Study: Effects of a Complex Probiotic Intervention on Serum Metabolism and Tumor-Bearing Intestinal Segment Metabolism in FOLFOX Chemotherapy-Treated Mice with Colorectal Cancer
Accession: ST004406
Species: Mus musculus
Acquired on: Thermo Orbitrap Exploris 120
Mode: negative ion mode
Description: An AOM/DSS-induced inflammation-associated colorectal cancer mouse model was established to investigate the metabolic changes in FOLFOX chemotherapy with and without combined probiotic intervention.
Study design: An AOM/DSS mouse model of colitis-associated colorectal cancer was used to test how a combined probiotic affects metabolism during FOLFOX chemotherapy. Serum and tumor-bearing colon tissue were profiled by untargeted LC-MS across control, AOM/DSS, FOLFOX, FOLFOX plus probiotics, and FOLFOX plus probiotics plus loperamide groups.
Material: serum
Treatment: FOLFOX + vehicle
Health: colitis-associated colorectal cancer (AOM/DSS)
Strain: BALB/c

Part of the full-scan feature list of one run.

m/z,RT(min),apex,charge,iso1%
96.064,0.55,2.7e6,-,-
211.071,0.55,2.2e6,-,-
868.602,0.56,1.0e8,1,51
802.571,0.56,9.7e6,1,54
878.584,0.56,4.7e6,1,55
96.512,0.56,4.3e6,-,-
871.576,0.56,2.5e6,1,57
864.572,0.57,1.7e8,1,54
774.540,0.57,5.3e7,1,48
111.019,0.57,5.3e7,1,4
778.570,0.57,1.4e7,1,45
772.524,0.57,1.3e7,1,54
804.585,0.57,6.8e6,1,49
131.034,0.57,4.3e6,-,-
96.175,0.57,3.9e6,-,-
867.546,0.57,3.8e6,1,75
248.078,0.57,3.7e6,2,32
760.524,0.57,3.2e6,1,48
854.583,0.57,3.0e6,1,78
843.545,0.57,2.6e6,-,-
840.571,0.58,9.2e7,1,49
746.509,0.58,8.6e7,1,47
722.509,0.58,4.7e7,1,46
750.540,0.58,4.4e7,1,48
842.585,0.58,4.0e7,1,46
748.522,0.58,3.1e7,1,44
776.554,0.58,2.7e7,1,41
780.586,0.58,8.2e6,1,46
93.397,0.58,3.9e6,-,-
82.946,0.58,3.8e6,-,-
90.730,0.58,2.3e6,-,-
858.620,0.58,2.2e6,1,45
736.524,0.58,2.2e6,1,47
844.602,0.59,1.3e8,1,50
766.535,0.59,3.9e7,-,-
790.534,0.59,2.7e7,1,50
788.518,0.59,7.8e6,1,51
90.842,0.59,3.6e6,-,-
847.578,0.59,3.1e6,-,-
93.956,0.59,2.6e6,-,-
764.516,0.60,1.4e7,1,34
830.587,0.60,6.1e6,1,48
241.081,0.60,3.5e6,-,-
814.556,0.60,3.1e6,1,48
816.572,0.61,2.8e8,1,48
90.730,0.61,1.3e7,-,-
90.842,0.61,6.0e6,-,-
821.559,0.61,3.6e6,1,43
90.954,0.61,3.1e6,-,-
819.548,0.62,7.8e6,1,48
101.024,0.62,6.7e6,-,-
501.298,0.62,3.2e6,1,28
742.535,0.64,5.5e7,1,43
762.503,0.64,4.9e7,1,49
738.504,0.64,2.9e7,1,47
740.519,0.64,2.0e7,1,43
767.538,0.64,1.8e7,1,41
728.555,0.64,1.5e7,1,41
700.524,0.64,1.3e7,1,42
726.540,0.64,1.2e7,1,46
698.509,0.64,1.1e7,1,44
165.055,0.64,8.9e6,1,10
756.587,0.64,4.2e6,1,51
714.504,0.65,3.6e7,1,44
255.231,0.65,2.0e7,1,17
716.519,0.65,1.4e7,1,39
281.247,0.65,1.4e7,1,22
279.231,0.65,1.2e7,1,18
792.573,0.65,1.2e7,1,48
171.102,0.65,8.6e6,1,11
307.093,0.65,8.3e6,1,15
283.263,0.65,7.2e6,1,19
329.174,0.65,5.4e6,1,22
331.189,0.65,4.7e6,1,24
883.529,0.65,4.6e6,1,47
287.006,0.65,4.2e6,-,-
860.561,0.65,4.2e6,1,51
333.205,0.65,3.9e6,-,-
188.070,0.65,3.6e6,-,-
463.340,0.65,3.0e6,1,30
271.190,0.65,3.0e6,-,-
899.564,0.65,2.8e6,1,66
285.205,0.65,2.3e6,1,18
121.029,0.66,1.1e7,1,9
159.102,0.66,7.3e6,1,10
122.975,0.66,5.1e6,-,-
94.980,0.66,3.2e6,-,-
75.008,0.66,3.2e6,-,-
119.975,0.66,2.6e6,-,-
99.008,0.66,2.5e6,-,-
512.266,0.66,2.3e6,1,32
113.024,0.67,2.2e7,1,5
87.008,0.67,1.2e7,-,-
131.034,0.67,1.0e7,1,5
89.024,0.67,1.0e7,-,-
498.287,0.67,6.9e6,-,-
177.039,0.67,6.8e6,1,7
149.045,0.67,5.7e6,1,5
85.029,0.67,5.5e6,-,-
255.079,0.67,5.0e6,2,30
447.204,0.67,4.1e6,1,18
71.013,0.67,4.0e6,-,-
250.110,0.67,3.0e6,1,12
457.278,0.67,2.5e6,1,28
117.019,0.67,2.2e6,-,-
227.066,0.68,2.0e7,1,10
111.019,0.68,7.5e6,-,-
287.087,0.68,7.2e6,1,11
257.174,0.68,5.2e6,1,17
103.003,0.68,3.5e6,-,-
984.624,0.68,2.2e6,1,54
263.042,0.69,2.2e6,-,-
225.112,0.70,2.5e6,1,14
213.016,0.70,2.3e6,-,-
131.071,0.71,1.1e7,-,-
242.175,0.72,4.9e6,1,14
509.286,0.72,3.0e6,1,29
507.270,0.74,3.2e6,1,26
87.008,0.77,1.0e8,-,-
133.050,0.77,4.6e6,-,-
846.577,0.77,3.0e6,-,-
872.597,0.77,2.8e6,1,54
265.055,0.78,5.7e6,1,11
844.566,0.79,4.1e6,1,50
287.015,0.80,3.2e6,1,9
88.012,0.83,3.9e6,-,-
197.006,0.86,3.0e6,1,7
87.008,0.88,1.1e8,-,-
129.019,0.88,2.6e6,1,6
191.019,0.90,3.2e6,-,-
307.028,0.90,2.8e6,1,9
197.031,0.91,1.4e8,1,7
117.055,0.91,1.9e7,-,-
417.050,0.91,1.0e7,1,13
433.024,0.91,5.5e6,1,14
954.589,0.91,2.4e6,1,57
204.065,0.94,8.6e6,1,13
117.055,0.98,2.4e7,1,6
141.016,1.06,4.2e6,1,5
89.024,1.09,6.1e6,-,-
124.991,1.09,2.4e6,-,-
149.045,1.10,1.0e7,1,6
209.066,1.10,3.1e6,1,9
243.061,1.12,1.7e7,1,10
361.200,1.12,3.1e6,1,23
279.038,1.13,6.4e7,1,10
185.021,1.13,2.1e7,1,6
306.056,1.13,6.8e6,1,10
92.928,1.14,3.9e6,-,-
284.087,1.14,3.5e6,1,11
94.925,1.14,2.6e6,-,-
792.528,1.14,2.6e6,1,47
212.001,1.14,2.3e6,-,-
320.064,1.15,2.7e6,1,12
108.901,1.15,2.4e6,-,-
281.053,1.22,2.9e7,1,9
124.991,1.22,1.5e7,-,-
228.027,1.22,2.4e6,1,7
311.221,1.22,2.3e6,1,22
215.013,1.23,3.8e6,1,6
135.031,1.24,4.5e7,1,5
171.007,1.24,9.4e6,1,6
226.995,1.24,3.1e6,1,6
213.016,1.34,1.1e7,-,-
124.991,1.44,1.3e7,-,-
839.580,1.48,2.7e6,1,55
114.030,1.49,7.0e6,1,3
157.036,1.51,1.8e8,1,4
193.012,1.51,1.4e7,1,5
97.004,1.51,5.2e6,1,3
158.033,1.51,2.7e6,-,-
841.596,1.52,6.3e6,1,49
847.642,1.55,1.2e7,1,51
845.627,1.59,5.7e6,1,51
739.550,1.60,6.4e6,1,42
166.017,1.66,1.2e7,1,20
206.081,1.66,1.0e7,-,-
89.024,1.66,5.8e6,1,5
202.107,1.66,3.1e6,-,-
258.990,1.67,1.1e7,-,-
152.001,1.67,5.6e6,-,-
117.019,1.67,5.1e6,-,-
514.282,1.67,4.9e6,1,31
196.027,1.67,3.9e6,-,-
221.029,1.67,3.4e6,-,-
82.060,1.67,2.9e6,-,-
819.612,1.67,2.9e6,1,51
209.030,1.67,2.5e6,-,-
245.011,1.69,5.8e7,1,9
192.066,1.69,5.7e7,1,11
765.563,1.69,4.3e7,1,45
300.038,1.69,1.9e7,1,9
181.050,1.69,1.8e7,1,10
215.072,1.69,1.6e7,-,-
139.984,1.69,1.5e7,-,-
763.548,1.69,1.5e7,-,-
188.034,1.69,1.0e7,1,9
210.043,1.69,8.5e6,-,-
228.042,1.69,4.6e6,-,-
947.573,1.69,4.3e6,1,57
